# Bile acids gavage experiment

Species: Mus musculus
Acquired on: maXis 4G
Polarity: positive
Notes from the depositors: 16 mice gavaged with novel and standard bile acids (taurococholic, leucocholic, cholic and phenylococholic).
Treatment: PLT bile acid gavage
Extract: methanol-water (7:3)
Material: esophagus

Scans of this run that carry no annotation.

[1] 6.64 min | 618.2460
104.1109,71%
146.9889,49%
181.0911,37%
184.0753,79%
184.8862,29%
217.1179,29%
226.0130,61%
227.0176,53%
244.0260,29%
255.9971,27%
269.2293,39%
305.9861,32%
334.9380,29%
477.9834,27%
478.3191,43%
540.0026,100%
564.2685,27%

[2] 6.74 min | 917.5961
104.1110,88%
105.1192,20%
289.1351,18%
329.1950,19%
445.2593,18%
460.2835,23%
480.2968,99%
482.2541,30%
482.3537,41%
504.3304,18%
518.3305,38%
544.3387,100%
545.3376,41%
685.3925,21%
779.5351,31%

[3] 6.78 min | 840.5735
104.1130,42%
135.0070,4%
175.0352,3%
184.0767,16%
439.2206,3%
485.2695,21%
486.2693,8%
487.2701,4%
527.9178,4%
536.8994,4%
542.3195,8%
544.3372,100%
545.3362,33%
638.2262,4%

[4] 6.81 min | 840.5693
86.0993,5%
87.0492,4%
98.9894,4%
104.1122,47%
105.1162,4%
135.0091,4%
184.0730,7%
200.0813,5%
237.1059,5%
243.1233,4%
253.1517,4%
338.1674,4%
459.2459,4%
483.2484,6%
485.2638,15%
486.2635,6%
518.3147,6%
542.3183,8%
544.3359,100%
545.3387,39%
546.2078,5%
557.4580,4%

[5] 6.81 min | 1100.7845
146.9843,5%
237.1057,6%
284.1601,5%
323.1911,6%
480.3544,5%
508.2629,5%
544.3406,6%
745.4747,18%
746.4755,5%
753.0582,5%
801.3528,6%
802.5288,20%
803.5493,5%
804.5442,100%
805.5532,51%
806.5542,24%
808.5911,7%

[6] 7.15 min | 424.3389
85.0330,100%
86.0377,15%
91.0599,3%
93.0753,9%
95.0916,7%
105.0749,4%
108.0958,3%
109.1054,9%
113.1012,4%
123.1219,8%
133.1033,4%
144.1036,14%
168.1385,3%
179.1554,4%
181.1600,6%
189.1672,3%
206.0574,4%
209.0761,4%
213.1044,3%
245.2366,5%
251.0844,4%
424.3386,63%

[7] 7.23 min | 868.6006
104.1105,47%
104.1374,3%
105.1051,3%
175.0368,2%
184.0714,9%
204.0944,4%
341.3058,4%
487.2729,24%
488.2774,9%
546.2948,4%
546.3500,100%
547.3532,31%
548.3582,5%
733.2072,3%
804.5310,3%

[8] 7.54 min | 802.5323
146.9831,11%
184.0749,100%
185.0798,3%
621.4826,7%
622.4819,2%
745.4754,8%
746.4843,3%

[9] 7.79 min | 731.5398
184.0740,39%
376.3180,2%
377.2644,100%
378.2673,23%
379.2695,4%

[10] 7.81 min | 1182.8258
184.0718,8%
429.0746,5%
551.1997,4%
756.5688,5%
769.4848,5%
778.5216,12%
780.5413,6%
782.5632,4%
783.5659,9%
784.5715,4%
802.5302,4%
804.5491,100%
804.6318,5%
805.5534,43%
806.5575,22%
808.5737,21%
809.5739,7%
815.5493,4%
828.5535,21%
829.5572,10%
829.6195,5%
830.5613,10%

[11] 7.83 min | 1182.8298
527.2911,4%
727.5409,4%
745.4824,5%
778.5303,11%
780.5598,6%
781.5532,9%
782.5524,5%
803.5379,5%
804.5513,100%
805.5524,59%
806.5624,18%
807.5732,7%
808.5862,23%
809.5880,10%
810.5735,8%
827.6873,4%
828.5536,66%
829.5571,28%
830.5541,10%

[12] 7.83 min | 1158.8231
307.1235,4%
402.2780,4%
621.4550,4%
627.5687,4%
719.4662,4%
721.4575,4%
722.8055,4%
746.4744,4%
778.5323,59%
779.5287,23%
780.5491,100%
781.4716,4%
781.5558,41%
782.5627,33%
783.5657,12%
802.5261,10%
803.3688,4%
804.5511,60%
805.4704,5%
805.5582,21%
806.5765,10%
808.5771,20%

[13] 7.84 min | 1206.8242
86.1011,5%
366.1338,5%
447.1561,5%
476.8939,5%
770.4720,13%
804.5430,8%
805.5458,17%
808.5801,8%
808.6309,7%
828.5536,100%
829.5589,46%
830.5464,21%
831.5590,9%

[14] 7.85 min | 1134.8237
146.9770,2%
184.0807,4%
377.2676,4%
691.0142,3%
719.4504,5%
721.4830,8%
754.5097,2%
756.5541,4%
778.4709,6%
778.5373,56%
779.5405,32%
780.5487,100%
781.4362,5%
781.5511,53%
782.4655,4%
782.5654,33%
783.5575,16%
804.5795,3%
828.5593,4%
829.5473,3%
915.5660,3%
1043.6398,3%

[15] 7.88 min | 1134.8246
184.0755,6%
270.9702,3%
646.8176,3%
719.4504,8%
721.4794,5%
722.4658,4%
723.4839,4%
756.5361,2%
778.5287,47%
779.5358,24%
780.5474,100%
781.5521,44%
782.5589,38%
783.5632,12%
784.5710,3%
809.5725,3%
828.5476,4%
829.5365,3%

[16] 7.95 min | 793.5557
86.0945,3%
138.1000,4%
164.0126,4%
184.0737,100%
185.0782,5%
225.1603,4%
535.2728,5%
545.8798,4%
605.5444,7%
651.5292,8%
653.5456,4%
654.5600,3%
655.5547,4%
750.4869,3%
756.5460,10%
757.5522,8%
758.5763,4%
769.4767,3%
778.5287,4%
780.5432,13%
781.5450,10%
782.5631,7%

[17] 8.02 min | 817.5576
184.0733,100%
185.0825,6%
299.1483,2%
392.2311,2%
439.2842,2%
495.2629,2%
548.3018,2%
635.5687,2%
645.5043,2%
778.5586,2%
804.5659,3%
805.5447,2%
806.5673,10%
807.5676,3%
808.5890,2%
814.6768,4%
815.6990,3%

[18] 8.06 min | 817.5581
184.0736,100%
185.0804,10%
186.0797,3%
205.0756,2%
264.1039,2%
283.1469,2%
336.2055,2%
719.4910,2%
769.4819,3%
771.4839,2%
778.5273,4%
782.5719,2%
804.5529,4%
805.5255,4%
805.5889,2%
806.5703,8%
807.5400,3%
807.5848,3%
814.5205,3%
815.6837,7%

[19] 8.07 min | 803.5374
184.0740,100%
185.0772,3%

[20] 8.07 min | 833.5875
89.0641,2%
124.9986,3%
146.9861,16%
163.1482,2%
184.0742,100%
185.0774,7%
208.1141,2%
314.9984,3%
645.4882,4%
646.4902,12%
647.4908,14%
648.4782,4%
649.5153,2%
770.4819,6%
771.4837,8%
772.4808,3%
828.5481,3%
829.5331,5%
829.5638,4%
830.4974,3%
830.5569,8%
831.5597,4%

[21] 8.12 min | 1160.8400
184.0777,7%
621.4918,6%
721.4708,8%
758.5675,11%
759.5681,10%
778.5270,23%
779.5187,13%
779.5545,13%
780.5506,100%
781.5514,44%
782.5531,16%
783.5608,11%
804.5498,10%
805.5505,8%
806.5688,8%
807.5760,6%
808.5960,14%
828.5505,51%
829.5502,26%
829.6913,6%
830.5696,11%
1016.6147,6%

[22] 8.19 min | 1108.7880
719.4526,2%
721.4755,6%
722.4697,4%
723.4988,3%
778.5290,31%
779.5337,9%
780.5496,100%
781.5536,55%
782.5609,28%
783.5703,10%

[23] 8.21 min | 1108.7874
86.1011,2%
184.0710,2%
719.4701,3%
721.4761,7%
722.4842,6%
778.5308,25%
779.5352,20%
780.5502,100%
781.5529,54%
782.5649,26%
783.5676,11%

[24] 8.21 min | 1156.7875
184.0745,7%
205.1402,3%
263.1799,3%
646.4952,2%
769.4760,12%
770.4653,2%
771.4760,2%
773.5026,3%
778.5388,6%
780.5491,10%
781.5724,4%
782.5685,5%
804.5537,14%
805.5529,4%
806.5630,5%
808.5742,3%
827.5208,2%
828.5501,100%
829.4489,2%
829.5563,55%
830.5607,16%
831.5626,7%

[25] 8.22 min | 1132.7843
184.0758,20%
206.0603,4%
622.9536,4%
726.5303,5%
745.4625,5%
747.5062,5%
778.5386,16%
779.5513,9%
780.5584,32%
781.5489,17%
782.5782,9%
783.5744,8%
802.5363,8%
804.5541,100%
805.5506,28%
806.5643,15%
808.5854,23%
809.6223,8%
828.5518,30%
829.5537,9%
830.5647,5%
1130.7747,9%

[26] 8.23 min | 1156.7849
184.0717,19%
546.6406,5%
759.5952,4%
769.4776,11%
770.4803,8%
778.5291,6%
780.5535,11%
804.5834,8%
805.5568,9%
806.5515,4%
808.5731,6%
826.5375,4%
828.5569,100%
829.5536,51%
830.5543,23%
831.5688,5%

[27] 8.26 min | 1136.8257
184.0764,13%
402.9759,4%
600.5029,4%
621.3212,4%
721.4772,6%
758.5557,7%
778.5438,34%
779.5445,16%
780.5513,100%
781.5523,55%
782.5599,39%
783.5547,11%
783.5974,7%
784.5695,15%
804.5547,20%
805.5565,14%
806.5581,9%
807.5693,4%
808.5754,27%
809.5801,9%
828.5411,11%
829.5637,8%

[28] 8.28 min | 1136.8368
87.1056,2%
184.0683,3%
597.4915,2%
721.4695,3%
722.4962,3%
769.4883,2%
778.5417,30%
779.5207,4%
780.5466,100%
781.5543,42%
782.5050,6%
782.5614,25%
783.5003,3%
783.5615,8%
784.5466,2%
804.5538,5%
805.5677,2%
806.5536,3%
808.5750,6%
828.5504,3%
829.5459,8%
830.5558,3%

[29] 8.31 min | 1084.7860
86.1031,7%
184.0738,4%
450.3539,4%
597.4818,3%
719.5105,4%
720.4414,3%
721.4653,5%
722.4716,9%
756.5360,6%
757.5576,5%
778.5375,32%
779.5369,11%
780.3730,4%
780.5499,100%
781.5543,60%
782.5722,35%
783.5717,21%
784.5732,5%
828.5473,9%
829.5476,7%

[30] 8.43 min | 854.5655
86.0991,5%
133.0988,4%
146.9819,11%
147.1046,3%
148.1042,3%
168.1291,3%
173.1166,3%
184.0750,100%
284.0048,4%
345.1481,3%
386.2838,3%
499.2287,3%
645.4717,3%
671.4890,13%
672.4957,5%
785.5910,4%
795.4856,10%
796.4941,8%
797.5150,3%
852.5505,6%
852.6935,3%
854.5641,14%

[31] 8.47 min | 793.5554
90.0734,4%
157.1005,4%
184.0745,100%
185.0761,5%
191.1265,7%
193.0866,4%
605.5475,9%
606.5677,5%
608.5598,5%
645.4759,6%
652.5269,5%
653.5558,4%
654.5578,4%
672.3370,4%
721.4751,4%
756.5560,5%
758.5673,10%
759.5799,7%
760.5795,6%
780.5579,7%
781.5619,9%
782.5554,6%

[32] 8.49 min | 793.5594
133.0680,3%
184.0729,100%
185.0831,9%
235.1519,4%
257.1327,3%
290.1580,3%
453.0846,3%
622.4863,3%
652.5501,4%
721.4673,3%
747.4838,3%
756.5374,4%
757.5567,3%
758.5614,10%
759.5792,5%
769.4720,3%
769.5202,4%
770.4839,4%
780.5447,13%
781.5567,8%
782.5592,9%
791.5467,3%

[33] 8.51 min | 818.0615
86.1030,2%
104.1088,4%
184.0726,100%
185.0790,12%
195.1028,2%
226.1633,2%
301.7083,3%
769.4776,3%
804.5408,3%
806.5750,10%
807.5626,8%
808.6057,3%
809.5679,3%
814.6053,3%
814.6924,3%
815.5690,2%
815.6957,7%

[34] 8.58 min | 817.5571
101.0668,2%
133.0891,2%
147.1020,2%
160.1235,2%
184.0742,100%
185.0757,6%
186.0796,4%
255.1904,2%
329.1909,2%
459.2718,2%
758.5784,3%
769.4580,5%
804.5433,2%
806.5596,10%
807.5717,9%
808.5775,3%
814.5565,3%
814.6077,3%
814.6910,3%
815.7004,3%

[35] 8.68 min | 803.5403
184.0739,100%
185.0765,3%

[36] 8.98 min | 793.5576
133.0889,4%
147.1034,4%
177.1105,5%
184.0731,100%
185.0776,7%
205.1459,4%
341.2251,3%
381.2589,4%
621.4792,4%
645.4649,3%
651.5239,6%
733.5004,5%
758.5529,4%
759.5712,4%
778.5233,4%
780.5500,16%
781.5522,5%
782.5578,10%
783.5749,7%
790.5156,3%
790.5649,5%
793.5468,9%

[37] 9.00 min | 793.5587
86.1017,3%
103.0829,3%
111.1210,3%
133.0867,7%
145.0896,3%
177.1196,5%
184.0732,100%
185.0768,11%
191.1252,6%
649.5168,3%
651.5243,4%
653.5465,4%
745.4937,4%
758.5532,11%
760.6080,3%
780.4921,3%
780.5462,14%
781.5574,3%
782.5644,6%
783.5611,8%
790.5385,4%
793.5521,15%

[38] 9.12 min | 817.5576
146.9873,2%
147.1015,7%
161.1172,3%
184.0737,100%
185.0719,6%
186.0780,2%
191.1295,3%
219.1258,2%
279.1761,2%
420.9591,2%
758.5777,4%
780.5977,2%
783.5944,4%
804.5502,11%
805.5707,11%
807.5857,3%
813.6188,3%
814.6342,3%
814.6755,3%
815.5605,2%
815.7137,7%

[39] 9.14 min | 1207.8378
777.3721,5%
780.5367,15%
781.5555,6%
782.5566,15%
804.5600,100%
805.4901,7%
805.5519,53%
806.5516,15%
808.5646,9%
809.5928,8%
828.5480,24%
829.5598,7%
852.5462,5%
880.5790,7%

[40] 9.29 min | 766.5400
91.0595,4%
129.0910,4%
133.0890,8%
146.9835,14%
164.0131,3%
177.1154,4%
184.0745,100%
185.0811,10%
185.1360,3%
191.1308,4%
203.1734,4%
339.2886,4%
341.3042,5%
342.3066,5%
361.2700,3%
561.5176,4%
583.4849,4%
623.4957,5%
626.5241,3%
627.5416,5%
628.5347,3%
707.4836,4%

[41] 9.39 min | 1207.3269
757.5579,6%
779.2188,6%
780.5504,11%
782.5444,6%
783.5553,5%
804.5561,100%
805.5648,41%
806.5588,19%
830.5632,28%
831.5722,13%
872.5596,6%
874.5289,5%

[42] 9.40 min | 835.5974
86.1009,5%
133.0869,5%
146.9863,12%
184.0744,100%
185.0825,5%
305.1945,3%
410.1949,4%
629.5426,4%
647.4860,7%
648.5082,6%
649.5132,4%
650.5024,5%
651.5201,6%
772.5024,6%
773.5046,8%
774.5242,4%
775.5143,5%
777.5102,5%
831.5807,10%
832.5742,9%
833.5898,6%
835.6042,3%

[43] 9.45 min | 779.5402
184.0746,100%
185.0779,3%
721.4816,2%

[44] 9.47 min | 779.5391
184.0743,100%
185.0770,3%
721.4772,3%

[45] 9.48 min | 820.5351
133.0863,7%
146.9865,14%
162.9619,4%
172.1102,3%
184.0740,100%
185.0764,11%
191.1259,4%
199.0979,3%
203.1664,3%
621.4910,5%
622.4978,4%
635.5070,3%
637.4749,3%
695.4601,4%
695.5057,3%
754.5469,6%
761.4558,3%
771.4745,3%
772.4859,5%
804.5416,7%
805.5535,5%
818.5777,7%

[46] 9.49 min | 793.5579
103.0818,2%
133.0916,3%
146.9808,2%
184.0743,100%
185.0780,4%
191.1371,3%
621.4791,4%
651.5372,3%
652.5416,3%
653.5475,2%
745.4831,6%
746.4684,5%
747.4982,2%
780.5563,15%
781.5504,4%
782.5629,25%
783.5753,15%
784.5870,6%
790.5327,6%
791.5432,4%

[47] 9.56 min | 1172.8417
184.0721,9%
732.5496,5%
754.5294,18%
755.5209,8%
756.5414,7%
758.5630,17%
759.5654,8%
780.5448,46%
781.5534,36%
782.5642,54%
783.5683,32%
784.5728,11%
804.5527,100%
805.5494,44%
806.5549,21%
807.5533,6%
808.5763,17%
809.5756,5%
828.5453,5%
830.5751,9%
831.5611,7%
832.5692,8%

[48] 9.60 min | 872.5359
86.1031,5%
89.0630,3%
104.1063,4%
105.0983,3%
133.0890,10%
146.9818,15%
184.0778,5%
216.1326,3%
621.4817,21%
622.4954,5%
623.4927,6%
745.4750,23%
746.4740,18%
747.4841,9%
795.5446,3%
804.5506,100%
805.3252,3%
805.5428,36%
806.5555,12%
807.5580,6%
809.5924,3%
872.5486,4%

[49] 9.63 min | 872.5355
106.0594,4%
138.1056,5%
146.9825,12%
173.0973,4%
184.0740,11%
191.1306,6%
221.1420,4%
257.1413,5%
283.9903,10%
599.5293,4%
621.4858,12%
622.4788,7%
623.4952,9%
745.4714,25%
746.4778,18%
804.5515,100%
805.5490,37%
806.5654,26%
807.5789,7%
808.5567,6%
870.7214,4%
872.5485,7%

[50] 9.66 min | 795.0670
146.9833,6%
177.1142,5%
184.0742,100%
185.0819,5%
203.1624,5%
244.1638,4%
337.1394,4%
597.4748,4%
651.5304,12%
652.5290,9%
653.5361,6%
745.4758,6%
754.5404,5%
758.5530,5%
780.5475,32%
781.5491,7%
782.5726,16%
783.5308,4%
783.5685,5%
791.5806,6%
792.5592,12%
793.5555,8%

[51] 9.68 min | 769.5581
99.0879,4%
131.0727,5%
177.1180,8%
184.0740,100%
185.0724,6%
237.1568,4%
625.5122,7%
627.5316,26%
628.5442,10%
722.4749,6%
732.5500,4%
754.5161,9%
755.5252,4%
756.5521,4%
758.5660,28%
759.5613,9%
760.5822,7%
761.5901,4%
766.5318,7%
766.5862,9%
767.5826,8%
769.5530,9%

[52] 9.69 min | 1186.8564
86.1044,7%
184.0723,17%
754.5312,8%
757.5554,7%
758.5258,11%
758.5840,12%
759.5837,8%
780.5445,100%
781.5535,59%
782.5776,17%
783.5756,28%
786.6407,7%
804.5499,81%
805.5602,29%
806.5544,24%
807.5697,17%
808.5751,7%
809.5798,7%
810.5937,7%
829.5596,9%
830.5628,23%
1052.5122,6%

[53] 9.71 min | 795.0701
133.0862,6%
147.1058,8%
177.1153,7%
184.0734,100%
185.0791,11%
191.1260,6%
205.1427,11%
459.2978,11%
650.5276,6%
651.5385,17%
652.5273,11%
655.5634,5%
721.4667,8%
745.4643,11%
758.5582,5%
759.5723,7%
780.5524,39%
781.5610,28%
782.5645,11%
783.5859,10%
792.5555,10%
793.5530,8%

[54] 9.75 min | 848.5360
86.1030,11%
133.0855,11%
146.9841,40%
184.0767,13%
194.1220,4%
205.1441,7%
249.1684,4%
317.2001,4%
393.2045,4%
524.2985,4%
575.4961,17%
577.5130,6%
597.4882,19%
598.4843,7%
662.4796,4%
721.4796,41%
722.4683,8%
780.5496,100%
781.5558,46%
782.5657,14%
804.5456,4%
831.5191,4%

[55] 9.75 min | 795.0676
101.0640,5%
103.0806,7%
184.0755,100%
213.1093,5%
597.4803,7%
621.4860,6%
651.5349,19%
652.5349,20%
653.5436,8%
655.5649,8%
721.4731,7%
725.5679,6%
745.4844,13%
746.5081,6%
758.5707,15%
759.5707,5%
780.5492,59%
781.5582,29%
782.5662,13%
783.5772,12%
792.5681,14%
793.5675,5%

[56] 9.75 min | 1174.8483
184.0684,10%
754.5216,5%
758.5637,29%
759.5665,7%
760.5659,7%
780.5492,100%
781.4009,4%
781.5483,47%
782.5800,31%
783.5854,7%
784.5802,8%
802.5565,5%
804.4458,4%
804.5480,23%
805.5438,25%
806.5533,9%
807.5710,7%
808.5796,8%
828.5637,6%
830.5828,8%
831.5513,7%
1171.8323,4%

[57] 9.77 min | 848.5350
80.0615,3%
86.1017,12%
133.0855,4%
146.9841,39%
177.1122,3%
184.0754,11%
191.1287,9%
263.2383,5%
342.7235,5%
548.3394,4%
575.4901,8%
576.5034,6%
597.4851,30%
598.4833,17%
599.4973,5%
721.4700,40%
722.4741,18%
723.4919,5%
780.4651,8%
780.5519,100%
781.5532,56%
782.5585,12%

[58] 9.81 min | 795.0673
89.0643,5%
147.1048,8%
151.0863,5%
159.1408,8%
184.0756,100%
185.0743,5%
191.1297,11%
199.1013,9%
233.1851,6%
621.4847,6%
651.5289,33%
652.5297,19%
653.5250,7%
721.4757,6%
745.4793,9%
758.5586,11%
759.5928,8%
780.5458,54%
781.5619,27%
782.5622,14%
791.5477,7%
792.5556,9%

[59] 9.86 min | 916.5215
86.0999,5%
133.0903,6%
146.9840,20%
199.0963,4%
231.1862,4%
553.2916,4%
597.4831,22%
598.4862,9%
721.4734,25%
722.4847,18%
723.4829,7%
779.5454,4%
780.4754,6%
780.5464,100%
781.5549,55%
782.5654,12%

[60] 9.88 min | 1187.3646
131.1020,5%
184.0775,7%
347.2137,5%
758.5674,15%
759.5703,11%
780.5485,100%
781.4924,6%
781.5512,36%
782.5458,20%
792.5872,5%
804.5516,26%
805.5691,19%
806.5525,13%
808.5850,7%
829.5541,7%
830.5504,6%
831.5567,8%
834.5960,7%

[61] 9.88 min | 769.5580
146.9835,3%
164.0064,5%
184.0740,100%
185.0753,5%
597.4791,5%
625.5070,3%
627.5303,9%
628.5437,3%
629.5422,2%
721.4802,6%
722.4789,4%
758.5652,34%
759.5717,12%
760.5782,3%
766.5345,3%
766.5738,3%
767.5662,4%
769.5600,3%

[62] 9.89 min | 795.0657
177.1086,6%
184.0742,100%
185.0760,7%
191.1262,9%
227.1265,6%
233.1730,6%
293.1849,6%
651.5264,18%
651.5725,6%
652.4868,10%
652.5402,27%
653.5425,13%
721.4587,6%
738.4683,8%
745.4666,15%
758.5581,7%
759.5673,7%
780.5532,50%
781.5392,32%
782.5721,18%
792.5510,13%
793.5417,14%

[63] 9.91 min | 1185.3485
184.0771,11%
721.5304,7%
754.5256,9%
758.5696,12%
759.5526,6%
780.5524,100%
781.5515,41%
782.5669,18%
783.5557,6%
784.5781,9%
804.4854,6%
804.5441,20%
805.5406,8%
806.5690,11%
807.5626,9%
808.6088,6%
815.7323,7%
828.5552,7%
830.5507,10%
834.6008,6%
848.5749,6%
849.5773,6%
